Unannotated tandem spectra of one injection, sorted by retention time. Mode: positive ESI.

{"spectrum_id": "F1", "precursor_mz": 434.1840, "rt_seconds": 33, "Mz": [227.158, 237.055, 244.939, 277.076, 307.129, 337.911, 359.264, 396.176, 416.185, 431.234], "h": [9713, 7998, 7711, 8858, 8858, 8285, 10000, 8858, 8858, 9426]}

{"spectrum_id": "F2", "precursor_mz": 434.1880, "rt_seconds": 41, "Mz": [139.080, 160.984, 192.987, 201.067, 249.953, 254.049, 337.257, 373.964, 422.028, 434.190], "h": [806, 672, 726, 995, 753, 699, 726, 726, 806, 10000]}

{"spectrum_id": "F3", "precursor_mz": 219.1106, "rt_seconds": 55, "Mz": [84.955, 95.050, 118.031, 123.119, 172.132, 178.967, 193.072, 194.943, 217.108, 219.109], "h": [1914, 2036, 1667, 1605, 3086, 1728, 1728, 1914, 10000, 6977]}

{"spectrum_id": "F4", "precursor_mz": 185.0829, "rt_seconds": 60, "Mz": [114.963, 121.064, 131.967, 140.039, 140.068, 140.994, 143.962, 160.973, 167.068, 179.961], "h": [2103, 10000, 854, 1036, 915, 884, 2073, 1403, 1189, 945]}

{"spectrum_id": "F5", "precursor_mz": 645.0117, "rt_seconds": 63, "Mz": [276.051, 278.087, 312.945, 332.043, 338.872, 469.975, 546.182, 595.470, 622.021, 645.013], "h": [2209, 1689, 1494, 1558, 1494, 1884, 1624, 1689, 1689, 10000]}

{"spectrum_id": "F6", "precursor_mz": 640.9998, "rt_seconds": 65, "Mz": [244.990, 295.818, 334.929, 352.004, 435.998, 457.994, 568.811, 602.003, 603.022, 641.006], "h": [4324, 5137, 4055, 4055, 4055, 3513, 5000, 3918, 4055, 10000]}

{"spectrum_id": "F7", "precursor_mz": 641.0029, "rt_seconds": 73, "Mz": [120.076, 225.072, 391.135, 438.280, 558.951, 561.995, 566.010, 592.742, 602.034, 623.093], "h": [5748, 6750, 6750, 9248, 5499, 9248, 7997, 6999, 10000, 6750]}

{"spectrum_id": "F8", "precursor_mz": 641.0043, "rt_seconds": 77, "Mz": [163.936, 195.122, 247.936, 375.958, 397.855, 494.795, 504.119, 543.010, 602.039, 614.956], "h": [8096, 10000, 5239, 5952, 6665, 6191, 5952, 6665, 8096, 7856]}

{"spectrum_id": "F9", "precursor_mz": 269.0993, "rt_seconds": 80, "Mz": [211.024, 237.135, 246.964, 251.079, 259.899, 269.098], "h": [686, 735, 490, 2573, 417, 10000]}

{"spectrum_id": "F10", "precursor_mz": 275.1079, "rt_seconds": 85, "Mz": [103.048, 142.981, 145.065, 191.043, 207.970, 222.030, 228.051, 259.119, 261.058, 275.109], "h": [1032, 565, 565, 639, 663, 762, 1032, 639, 737, 10000]}

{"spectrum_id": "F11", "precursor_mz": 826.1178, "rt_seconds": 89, "Mz": [188.068, 205.096, 245.943, 396.426, 477.985, 532.418, 539.886, 540.007, 622.030, 623.030], "h": [989, 3730, 809, 831, 1259, 1101, 719, 1101, 10000, 1528]}

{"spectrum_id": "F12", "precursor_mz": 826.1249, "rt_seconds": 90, "Mz": [205.097, 332.027, 387.006, 440.453, 493.504, 622.039, 623.049, 666.989, 677.480, 765.224], "h": [2646, 814, 872, 930, 930, 10000, 2588, 930, 1163, 1133]}

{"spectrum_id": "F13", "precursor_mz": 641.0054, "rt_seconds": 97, "Mz": [183.062, 299.888, 316.947, 448.896, 486.816, 517.517, 532.148, 584.157, 593.929, 602.014], "h": [5557, 4814, 5742, 6851, 4629, 4629, 6113, 5000, 5186, 10000]}

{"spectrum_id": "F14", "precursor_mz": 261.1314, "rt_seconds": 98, "Mz": [86.094, 166.050, 169.083, 198.113, 217.004, 217.066, 218.860, 219.001, 241.276, 261.133], "h": [1078, 808, 718, 1048, 839, 748, 1288, 1048, 928, 10000]}

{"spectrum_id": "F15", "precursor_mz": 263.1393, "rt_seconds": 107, "Mz": [80.065, 81.071, 84.083, 117.070, 127.015, 135.073, 146.997, 179.111, 225.022, 261.131], "h": [303, 340, 258, 276, 285, 239, 267, 294, 285, 10000]}

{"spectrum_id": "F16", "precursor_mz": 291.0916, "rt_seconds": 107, "Mz": [133.021, 137.050, 159.026, 163.028, 185.056, 194.962, 205.022, 286.753, 289.087, 289.181], "h": [793, 1138, 897, 1035, 1069, 931, 793, 2413, 10000, 931]}

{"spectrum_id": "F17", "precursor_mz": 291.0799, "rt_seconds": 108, "Mz": [97.103, 156.892, 201.015, 231.080, 245.974, 250.961, 268.935, 271.108, 289.088, 291.079], "h": [595, 681, 681, 595, 681, 595, 476, 561, 10000, 3486]}

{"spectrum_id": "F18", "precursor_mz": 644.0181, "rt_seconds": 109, "Mz": [189.008, 210.077, 334.340, 373.961, 475.037, 509.908, 514.861, 602.023, 641.014, 644.017], "h": [870, 970, 1037, 1104, 1104, 903, 1104, 1772, 2676, 10000]}

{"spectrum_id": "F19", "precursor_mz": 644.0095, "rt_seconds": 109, "Mz": [117.076, 277.931, 345.404, 443.750, 579.075, 602.016, 626.705, 641.001, 641.502, 644.008], "h": [565, 813, 724, 477, 495, 883, 742, 1290, 548, 10000]}

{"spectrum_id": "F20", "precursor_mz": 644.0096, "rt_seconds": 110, "Mz": [254.962, 263.020, 267.020, 271.058, 302.077, 511.490, 602.025, 641.004, 641.507, 644.009], "h": [697, 778, 858, 751, 751, 804, 1421, 2761, 751, 10000]}

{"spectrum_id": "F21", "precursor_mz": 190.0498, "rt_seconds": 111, "Mz": [110.999, 144.046, 144.940, 148.949, 155.042, 162.054, 163.057, 167.965, 168.052, 190.052], "h": [765, 1643, 482, 623, 1105, 3625, 510, 708, 623, 10000]}

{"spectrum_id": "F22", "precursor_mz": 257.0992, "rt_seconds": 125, "Mz": [113.024, 120.906, 140.069, 141.067, 143.033, 209.012, 209.039, 234.949, 235.042, 257.098], "h": [548, 361, 375, 274, 332, 548, 447, 260, 346, 10000]}

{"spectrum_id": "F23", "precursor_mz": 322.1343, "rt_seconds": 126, "Mz": [225.066, 270.703, 270.906, 274.008, 277.104, 303.148, 304.147, 319.135, 320.140, 322.138], "h": [509, 362, 419, 464, 578, 634, 362, 487, 10000, 2038]}

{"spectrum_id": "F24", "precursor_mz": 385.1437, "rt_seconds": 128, "Mz": [179.012, 181.083, 191.088, 194.040, 227.076, 237.057, 238.056, 314.115, 326.102, 385.147], "h": [2379, 1383, 1383, 1993, 1318, 10000, 1350, 2090, 4116, 5464]}

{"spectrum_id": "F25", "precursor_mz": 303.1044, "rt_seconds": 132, "Mz": [86.092, 137.056, 166.979, 186.939, 199.030, 232.989, 281.052, 284.689, 301.120, 303.105], "h": [2734, 2820, 3076, 3076, 3162, 3674, 3247, 2478, 4358, 10000]}

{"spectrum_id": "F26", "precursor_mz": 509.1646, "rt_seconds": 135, "Mz": [143.032, 199.077, 254.189, 349.190, 371.229, 378.304, 393.207, 414.235, 429.180, 509.169], "h": [601, 601, 623, 786, 739, 693, 970, 716, 693, 10000]}

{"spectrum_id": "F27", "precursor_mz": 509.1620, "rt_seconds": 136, "Mz": [159.937, 228.816, 281.091, 327.201, 328.200, 368.012, 395.195, 430.181, 506.931, 509.159], "h": [657, 657, 618, 1016, 657, 558, 697, 618, 757, 10000]}

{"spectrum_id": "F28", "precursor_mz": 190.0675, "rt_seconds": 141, "Mz": [126.042, 134.084, 139.057, 146.041, 147.014, 147.033, 152.052, 168.048, 177.053, 190.067], "h": [720, 464, 512, 720, 496, 608, 576, 1263, 480, 10000]}

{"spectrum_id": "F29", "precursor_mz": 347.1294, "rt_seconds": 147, "Mz": [81.069, 123.045, 158.947, 163.111, 166.974, 199.161, 247.110, 283.265, 295.873, 347.131], "h": [816, 842, 710, 684, 921, 658, 632, 684, 632, 10000]}

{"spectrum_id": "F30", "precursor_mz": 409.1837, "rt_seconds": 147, "Mz": [363.164, 407.188, 409.184], "h": [415, 10000, 2859]}

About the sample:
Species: Homo sapiens
Instrument: maXis impact HD
Sample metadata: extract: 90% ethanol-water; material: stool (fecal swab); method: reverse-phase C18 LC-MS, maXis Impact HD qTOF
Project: American Gut Phase 1 - Metabolomics
Keywords: human, stool, fecal, metabolome
